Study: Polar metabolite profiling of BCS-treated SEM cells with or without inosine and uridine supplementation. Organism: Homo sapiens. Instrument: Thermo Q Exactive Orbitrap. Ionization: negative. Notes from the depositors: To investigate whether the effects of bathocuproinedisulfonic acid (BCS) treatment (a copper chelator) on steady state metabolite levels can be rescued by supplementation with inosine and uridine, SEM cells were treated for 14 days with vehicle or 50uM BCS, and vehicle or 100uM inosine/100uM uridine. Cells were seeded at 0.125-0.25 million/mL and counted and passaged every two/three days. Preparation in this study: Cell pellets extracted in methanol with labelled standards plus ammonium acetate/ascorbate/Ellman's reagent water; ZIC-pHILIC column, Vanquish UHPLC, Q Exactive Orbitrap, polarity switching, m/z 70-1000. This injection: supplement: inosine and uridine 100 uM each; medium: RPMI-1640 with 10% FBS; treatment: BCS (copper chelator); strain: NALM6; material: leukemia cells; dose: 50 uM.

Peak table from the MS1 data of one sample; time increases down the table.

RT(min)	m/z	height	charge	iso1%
2.29	723.519	4.2e5	-	-
2.29	241.085	3.9e5	-	-
2.29	398.229	3.3e5	-	-
2.29	165.021	2.6e5	-	-
2.29	213.079	1.7e5	-	-
2.31	115.078	1.5e6	-	-
2.31	241.145	9.8e5	-	-
2.31	89.024	6.3e5	-	-
2.31	276.011	5.5e5	-	-
2.31	258.171	5.5e5	-	-
2.31	183.104	4.6e5	-	-
2.31	94.226	4.3e5	-	-
2.31	256.156	3.7e5	-	-
2.31	209.010	3.2e5	-	-
2.31	217.043	2.4e5	-	-
2.31	163.078	2.3e5	-	-
2.31	556.326	2.2e5	-	-
2.31	98.025	2.1e5	-	-
2.31	197.982	2.1e5	-	-
2.31	187.008	1.7e5	-	-
2.33	135.031	1.6e6	-	-
2.33	243.160	8.0e5	-	-
2.33	121.078	4.4e5	-	-
2.33	257.140	2.8e5	-	-
2.33	751.552	2.5e5	-	-
2.33	765.571	2.4e5	-	-
2.33	137.037	2.3e5	-	-
2.33	294.179	2.1e5	-	-
2.33	112.989	2.0e5	-	-
2.33	169.088	1.2e5	-	-
2.35	200.130	4.1e5	-	-
2.35	185.029	4.0e5	-	-
2.35	520.072	2.7e5	-	-
2.35	135.972	2.3e5	-	-
2.35	397.964	1.8e5	-	-
2.35	773.538	1.4e5	-	-
2.37	260.028	1.1e6	-	-
2.37	237.052	1.1e6	-	-
2.37	518.051	4.3e5	-	-
2.37	176.036	2.6e5	-	-
2.37	181.993	2.2e5	-	-
2.37	837.553	2.1e5	-	-
2.37	140.037	1.5e5	-	-
2.37	133.042	1.4e5	-	-
2.39	192.013	1.8e6	1	10
2.39	277.029	1.5e6	1	16
2.39	165.068	1.1e6	-	-
2.39	279.992	9.9e5	-	-
2.39	121.042	8.4e5	-	-
2.39	141.984	7.2e5	-	-
2.39	126.997	6.0e5	-	-
2.39	143.981	3.0e5	-	-
2.39	471.032	2.8e5	-	-
2.39	153.024	2.3e5	-	-
2.39	854.597	1.7e5	-	-
2.39	421.037	1.5e5	-	-
2.40	125.989	1.4e6	-	-
2.40	623.981	6.1e5	1	25
2.40	127.986	5.1e5	-	-
2.40	202.109	5.1e5	-	-
2.40	560.992	4.9e5	-	-
2.40	197.013	3.8e5	-	-
2.40	78.225	1.9e5	-	-
2.40	78.224	1.4e5	-	-
2.42	206.005	6.7e5	-	-
2.42	149.037	5.5e5	-	-
2.42	185.083	4.1e5	-	-
2.42	149.999	3.9e5	-	-
2.42	232.024	2.9e5	-	-
2.42	128.994	2.5e5	-	-
2.42	461.041	1.7e5	-	-
2.42	187.099	1.6e5	-	-
2.42	305.977	1.4e5	-	-
2.42	152.037	1.1e5	-	-
2.44	171.067	2.8e5	-	-
2.44	207.013	2.6e5	-	-
2.44	827.566	1.6e5	-	-
2.46	519.068	1.1e6	-	-
2.46	260.034	6.5e5	-	-
2.46	503.980	4.9e5	-	-
2.46	187.062	3.1e5	-	-
2.46	804.580	1.4e5	-	-
2.46	137.062	1.3e5	-	-
2.46	126.987	1.1e5	-	-
2.48	536.095	3.1e5	-	-
2.48	241.120	2.8e5	-	-
2.48	159.104	1.5e5	-	-
2.50	199.008	2.7e5	-	-
2.50	832.573	1.6e5	-	-
2.50	74.025	1.6e5	-	-
2.52	192.068	6.8e5	-	-
2.52	260.530	5.1e5	-	-
2.52	177.032	3.7e5	-	-
2.52	805.988	2.4e5	-	-
2.52	191.021	2.3e5	-	-
2.52	154.005	2.2e5	-	-
2.52	197.083	1.9e5	-	-
2.54	381.981	1.8e6	-	-
2.54	364.061	4.9e5	-	-
2.54	137.026	3.4e5	-	-
2.54	649.987	2.7e5	-	-
2.54	327.180	2.1e5	-	-
2.54	423.051	2.0e5	-	-
2.54	163.078	1.7e5	-	-
2.54	172.959	1.6e5	-	-
2.54	182.029	1.5e5	-	-
2.54	201.114	1.2e5	-	-
2.56	76.970	4.8e5	-	-
2.56	191.059	1.6e5	-	-
2.58	647.990	1.8e6	-	-
2.58	182.988	5.4e5	-	-
2.58	350.013	3.6e5	-	-
2.58	101.061	3.0e5	-	-
2.58	227.129	2.2e5	-	-
2.58	131.073	1.8e5	-	-
2.58	143.073	1.8e5	-	-
2.58	71.889	1.5e5	-	-
2.58	485.050	1.4e5	-	-
2.60	648.983	8.0e5	-	-
2.60	94.226	3.6e5	-	-
2.60	108.004	2.6e5	-	-
2.60	145.016	2.3e5	-	-
2.60	363.978	2.3e5	-	-
2.60	112.989	2.0e5	-	-
2.60	94.995	2.0e5	-	-
2.60	447.135	1.7e5	-	-
2.60	393.981	1.6e5	-	-
2.60	151.041	1.6e5	-	-
2.60	316.010	1.6e5	-	-
2.60	94.336	1.5e5	-	-
2.62	379.039	4.3e5	-	-
2.62	179.057	2.7e5	-	-
2.62	85.029	1.6e5	-	-
2.62	262.988	1.4e5	-	-
2.62	98.967	1.4e5	-	-
2.62	168.013	9.2e4	-	-
2.63	190.055	1.5e6	-	-
2.63	115.041	4.0e5	-	-
2.63	423.224	3.6e5	-	-
2.63	379.200	3.1e5	-	-
2.63	147.058	3.0e5	-	-
2.63	423.043	2.6e5	-	-
2.63	71.890	2.5e5	-	-
2.63	134.048	2.4e5	-	-
2.63	763.208	1.9e5	-	-
2.63	158.083	1.8e5	-	-
2.63	269.212	1.6e5	-	-
2.63	228.205	1.6e5	-	-
2.63	736.007	1.4e5	-	-
2.63	91.178	1.3e5	-	-
2.65	186.114	1.0e6	-	-
2.65	423.233	3.5e5	-	-
2.65	178.052	3.2e5	-	-
2.65	229.145	2.9e5	-	-
2.65	382.985	2.4e5	-	-
2.65	226.109	1.5e5	-	-
2.65	806.594	1.3e5	-	-
2.65	149.002	1.3e5	-	-
2.65	199.135	9.6e4	-	-
2.67	170.003	6.5e5	-	-
2.67	310.003	3.9e5	-	-
2.67	248.080	2.3e5	-	-
2.67	863.571	1.3e5	-	-
2.69	150.991	4.0e5	-	-
2.69	371.059	1.6e5	-	-
2.71	397.947	1.0e6	-	-
2.71	734.008	5.5e5	1	36
2.71	161.990	3.4e5	-	-
2.71	413.942	3.4e5	-	-
2.71	169.009	2.6e5	-	-
2.71	181.992	2.6e5	-	-
2.71	339.029	2.1e5	-	-
2.71	153.032	2.0e5	-	-
2.71	93.034	1.9e5	-	-
2.71	269.139	1.5e5	-	-
2.71	172.000	1.3e5	-	-
2.71	219.176	1.2e5	-	-
2.73	222.982	1.8e6	1	11
2.73	147.021	6.0e5	-	-
2.73	446.970	5.5e5	-	-
2.73	134.049	4.1e5	-	-
2.73	122.008	2.8e5	-	-
2.73	368.966	2.4e5	-	-
2.73	872.602	2.1e5	-	-
2.73	193.053	1.6e5	-	-
2.73	114.057	1.6e5	-	-
2.73	346.050	1.4e5	-	-
2.73	184.992	1.4e5	-	-
2.73	248.973	1.3e5	-	-
2.75	366.970	1.7e6	-	-
2.75	121.031	1.6e6	-	-
2.75	91.022	8.9e5	-	-
2.75	150.003	5.1e5	-	-
2.75	244.046	1.7e5	-	-
2.75	152.036	1.4e5	-	-
2.75	157.052	1.3e5	-	-
2.75	227.104	1.2e5	-	-
2.77	106.996	1.6e5	-	-
2.77	158.128	1.0e5	-	-
2.79	127.005	1.9e5	-	-
